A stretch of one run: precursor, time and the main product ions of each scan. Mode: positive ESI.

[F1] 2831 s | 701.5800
184.048 : 100, 463.425 : 3, 642.545 : 85, 683.602 : 19

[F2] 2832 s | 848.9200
184.015 : 12, 221.985 : 12, 341.300 : 3, 402.376 : 9
496.420 : 2, 534.245 : 3, 603.637 : 17, 604.589 : 100
605.589 : 3, 625.670 : 5, 627.613 : 22, 649.635 : 6
650.589 : 5, 653.654 : 11, 663.631 : 6, 664.659 : 4
728.578 : 3, 747.590 : 6, 748.497 : 3, 760.775 : 3
785.849 : 3, 789.685 : 4, 790.748 : 10, 803.346 : 5
812.717 : 6, 816.743 : 3, 830.716 : 32, 831.579 : 20

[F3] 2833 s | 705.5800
124.999 : 3, 184.072 : 100, 185.076 : 26, 186.076 : 12

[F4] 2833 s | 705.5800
183.990 : 100, 184.988 : 32, 186.018 : 12, 687.599 : 16

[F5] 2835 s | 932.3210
286.976 : 63, 287.990 : 16, 310.108 : 48, 334.269 : 12
599.459 : 13, 609.594 : 14, 616.839 : 15, 623.670 : 30
627.604 : 37, 633.576 : 16, 648.287 : 16, 659.276 : 19
662.607 : 12, 703.675 : 92, 749.565 : 27, 829.804 : 12
854.606 : 18, 869.890 : 12, 871.640 : 18, 872.510 : 11
873.577 : 31, 874.708 : 13, 896.450 : 14, 900.835 : 19
914.031 : 82, 914.873 : 100, 916.007 : 12, 923.668 : 25

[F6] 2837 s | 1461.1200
686.638 : 2, 703.671 : 34, 704.653 : 49, 705.641 : 24
718.675 : 3, 730.600 : 7, 731.638 : 6, 756.646 : 41
757.630 : 76, 758.629 : 52, 770.656 : 3, 771.675 : 9
772.758 : 5, 939.717 : 34, 940.751 : 100, 941.700 : 77
942.640 : 3, 1402.192 : 3

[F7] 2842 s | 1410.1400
367.151 : 2, 686.678 : 4, 687.661 : 3, 689.617 : 2
703.710 : 40, 704.595 : 87, 705.603 : 100, 706.575 : 83
707.602 : 41, 717.688 : 3, 718.679 : 2, 719.581 : 4
720.619 : 3, 831.501 : 3, 886.642 : 10, 887.706 : 34
888.697 : 66, 889.710 : 97, 890.736 : 57, 1351.348 : 3
1392.051 : 3

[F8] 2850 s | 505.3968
124.969 : 7, 184.077 : 66, 185.125 : 15, 221.182 : 6
265.234 : 6, 281.326 : 13, 283.181 : 9, 341.262 : 6
349.350 : 6, 370.279 : 5, 405.426 : 7, 424.410 : 8
431.275 : 12, 442.381 : 10, 445.418 : 26, 446.381 : 18
447.413 : 13, 454.307 : 6, 460.406 : 70, 461.274 : 15
469.553 : 15, 478.572 : 10, 486.525 : 19, 487.451 : 100
488.487 : 50, 489.269 : 13, 495.741 : 10, 496.766 : 8

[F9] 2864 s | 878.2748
184.114 : 13, 267.076 : 11, 281.062 : 27, 281.819 : 4
297.111 : 10, 341.058 : 15, 355.077 : 100, 371.094 : 44
429.209 : 27, 445.245 : 38, 503.154 : 21, 519.193 : 14
577.212 : 21, 593.390 : 6, 603.442 : 4, 623.623 : 20
653.626 : 4, 693.693 : 8, 695.665 : 9, 799.186 : 4
814.012 : 8, 815.284 : 58, 817.998 : 6, 819.544 : 61
820.491 : 5, 842.445 : 4, 859.820 : 18, 860.798 : 22

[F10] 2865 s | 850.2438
184.055 : 22, 267.090 : 4, 281.063 : 5, 282.127 : 8
355.087 : 54, 356.047 : 21, 371.114 : 14, 372.116 : 6
430.108 : 16, 445.220 : 5, 446.236 : 17, 503.263 : 8
504.225 : 8, 512.337 : 20, 513.379 : 10, 520.391 : 6
577.430 : 5, 578.245 : 5, 594.234 : 5, 652.809 : 7
666.702 : 20, 763.807 : 5, 791.717 : 16, 792.756 : 7
814.934 : 14, 816.268 : 100, 832.855 : 33, 833.771 : 26

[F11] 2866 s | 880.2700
184.070 : 28, 267.082 : 18, 281.118 : 26, 341.058 : 18
343.043 : 14, 355.135 : 100, 356.050 : 75, 357.069 : 72
371.133 : 26, 373.134 : 28, 431.102 : 33, 445.234 : 23
447.056 : 17, 503.272 : 25, 504.213 : 18, 505.138 : 34
635.722 : 19, 636.693 : 47, 695.766 : 20, 696.643 : 22
793.650 : 90, 817.158 : 88, 820.439 : 90, 821.625 : 70
835.652 : 21, 844.811 : 14, 861.945 : 53, 862.737 : 60

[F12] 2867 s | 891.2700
184.076 : 16, 431.949 : 15, 560.622 : 15, 587.666 : 17
645.509 : 13, 704.038 : 27, 705.761 : 20, 706.687 : 44
708.283 : 19, 719.826 : 17, 756.922 : 12, 761.680 : 23
764.654 : 11, 767.548 : 17, 797.823 : 13, 803.637 : 22
814.743 : 13, 828.720 : 17, 830.662 : 25, 831.705 : 25
832.753 : 35, 854.738 : 16, 855.937 : 12, 860.047 : 11
861.217 : 16, 872.788 : 100, 873.713 : 89, 874.530 : 39

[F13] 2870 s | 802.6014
184.060 : 32, 418.434 : 3, 444.346 : 5, 445.290 : 2
503.299 : 7, 504.329 : 4, 577.763 : 6, 603.683 : 4
617.572 : 18, 619.532 : 12, 620.733 : 4, 661.726 : 8
676.865 : 3, 682.618 : 3, 683.714 : 4, 684.565 : 3
743.509 : 100, 744.662 : 63, 745.601 : 3, 759.702 : 4
783.917 : 8, 784.737 : 42, 785.717 : 6

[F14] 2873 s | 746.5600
183.980 : 100, 184.963 : 26, 185.948 : 9, 264.297 : 2
362.201 : 60, 385.221 : 23, 605.726 : 2, 622.508 : 4
687.538 : 3, 728.481 : 20, 729.548 : 3

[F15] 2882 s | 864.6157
243.193 : 2, 540.576 : 4, 563.141 : 2, 577.625 : 3
648.447 : 2, 651.656 : 5, 679.685 : 20, 680.285 : 3
682.604 : 4, 728.624 : 4, 766.848 : 4, 779.724 : 3
806.676 : 100, 832.877 : 2, 846.765 : 19

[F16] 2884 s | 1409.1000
703.610 : 62, 704.699 : 2, 706.562 : 73, 717.694 : 4
720.559 : 9, 886.760 : 2, 889.623 : 100, 1350.183 : 2

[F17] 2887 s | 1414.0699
706.597 : 55, 707.619 : 100, 708.601 : 60, 720.602 : 8
721.626 : 15, 722.650 : 9, 889.732 : 2, 890.683 : 5
891.648 : 4, 1355.112 : 5

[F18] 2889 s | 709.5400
124.999 : 3, 184.072 : 100, 185.076 : 36, 186.077 : 31
187.080 : 4

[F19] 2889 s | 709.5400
184.053 : 100, 185.042 : 44, 186.025 : 37, 186.980 : 6

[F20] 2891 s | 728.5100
146.981 : 100, 184.072 : 11, 413.204 : 3, 441.235 : 2
523.469 : 49, 545.451 : 83, 669.443 : 52, 728.515 : 29

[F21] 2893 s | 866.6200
184.093 : 33, 496.525 : 6, 541.625 : 12, 542.825 : 13
581.530 : 6, 593.523 : 8, 629.257 : 8, 648.698 : 9
653.675 : 11, 680.970 : 10, 681.713 : 90, 682.748 : 6
684.109 : 23, 686.491 : 8, 717.581 : 8, 731.798 : 6
742.556 : 7, 764.693 : 8, 794.471 : 10, 803.316 : 12
806.700 : 17, 807.634 : 51, 808.702 : 62, 821.672 : 20
822.561 : 6, 828.712 : 25, 832.169 : 10, 848.691 : 100

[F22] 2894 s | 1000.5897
317.086 : 11, 345.903 : 9, 393.287 : 19, 478.571 : 12
496.523 : 12, 586.453 : 7, 612.774 : 7, 657.613 : 12
706.569 : 12, 742.952 : 9, 744.690 : 19, 752.897 : 7
761.868 : 15, 774.045 : 7, 800.706 : 8, 806.651 : 20
817.804 : 24, 853.540 : 10, 868.883 : 9, 880.072 : 15
897.710 : 15, 924.637 : 13, 941.727 : 78, 948.914 : 9
964.158 : 11, 964.879 : 13, 982.755 : 100, 983.796 : 8

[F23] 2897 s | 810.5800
183.957 : 100, 184.954 : 40, 185.991 : 30, 187.034 : 5
728.601 : 4

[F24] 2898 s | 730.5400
184.032 : 100, 185.058 : 4, 547.513 : 3, 670.538 : 14
671.508 : 31, 712.743 : 5

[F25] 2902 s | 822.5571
183.979 : 96, 184.830 : 4, 197.988 : 5, 478.335 : 5
496.458 : 7, 637.631 : 9, 638.584 : 12, 639.627 : 10
762.565 : 60, 763.633 : 31, 764.656 : 2, 803.796 : 3
804.588 : 100, 805.645 : 6

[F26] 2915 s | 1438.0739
706.601 : 90, 720.623 : 12, 732.573 : 100, 733.382 : 5
746.640 : 15, 889.619 : 5, 915.672 : 6, 1379.089 : 5

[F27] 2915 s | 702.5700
184.144 : 16, 364.282 : 5, 515.374 : 2, 517.592 : 4
521.509 : 4, 522.579 : 5, 540.575 : 6, 561.469 : 25
562.116 : 2, 643.737 : 7, 667.592 : 2, 684.697 : 100
685.532 : 5

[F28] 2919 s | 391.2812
113.080 : 39, 148.966 : 92, 166.967 : 22, 233.079 : 2
260.153 : 2, 261.074 : 23, 279.123 : 100, 373.259 : 8

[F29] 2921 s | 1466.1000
732.624 : 62, 733.625 : 100, 734.613 : 55, 746.642 : 9
747.633 : 15, 748.660 : 8, 916.677 : 6, 917.746 : 4
1407.222 : 5

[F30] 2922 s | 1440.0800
706.617 : 55, 707.611 : 91, 708.592 : 48, 720.644 : 6
721.618 : 15, 722.619 : 7, 732.608 : 56, 733.631 : 100
734.623 : 56, 746.647 : 9, 747.643 : 16, 748.658 : 10
889.718 : 3, 890.694 : 5, 891.724 : 4, 915.665 : 2
916.690 : 5, 917.615 : 5, 1381.145 : 10

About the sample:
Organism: Mus musculus
Acquired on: LTQ Orbitrap Velos
Sample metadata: material: lung; method: lipidomics LC-MS/MS positive mode, LTQ Orbitrap Velos; time: 7 days
Project: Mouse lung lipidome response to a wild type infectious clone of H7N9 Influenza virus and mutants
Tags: omics, lipidomics, H7N9
